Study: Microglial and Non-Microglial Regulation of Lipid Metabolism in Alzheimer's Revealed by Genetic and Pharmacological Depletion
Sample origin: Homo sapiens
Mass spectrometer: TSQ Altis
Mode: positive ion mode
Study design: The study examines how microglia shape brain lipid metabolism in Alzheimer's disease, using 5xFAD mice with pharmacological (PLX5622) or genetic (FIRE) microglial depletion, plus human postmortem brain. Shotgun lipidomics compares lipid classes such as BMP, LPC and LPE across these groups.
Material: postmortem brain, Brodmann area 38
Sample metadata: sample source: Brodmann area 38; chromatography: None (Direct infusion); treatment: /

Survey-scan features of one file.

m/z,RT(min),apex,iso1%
475.2,0.68,5.7e5,-
470.1,0.68,5.7e5,-
261.0,0.69,5.7e7,-
580.4,0.69,1.7e6,-
576.6,0.69,1.5e6,-
292.1,0.69,4.4e5,-
542.6,0.69,4.1e5,-
217.0,0.71,3.6e7,12
574.0,0.71,1.2e6,-
592.8,0.72,1.7e6,-
583.9,0.72,1.6e6,-
594.0,0.73,2.0e6,-
575.9,0.73,1.2e6,-
272.1,0.73,8.8e5,-
543.4,0.73,8.2e5,-
595.0,0.80,2.2e6,-
589.1,0.80,1.8e6,-
571.1,0.84,1.5e6,-
572.5,0.88,1.0e6,-
585.7,0.90,1.9e6,-
291.1,0.94,2.8e6,-
380.2,0.94,2.3e6,-
290.1,0.94,1.6e6,-
444.3,0.94,1.1e6,-
549.7,0.94,6.2e5,-
347.2,0.95,2.0e6,-
574.4,0.95,1.8e6,-
424.2,0.95,1.7e6,-
494.3,0.95,1.6e6,-
314.1,0.95,1.2e6,-
391.2,0.96,1.6e6,-
458.2,0.96,1.3e6,-
428.3,0.96,1.3e6,-
421.2,0.98,4.5e6,26
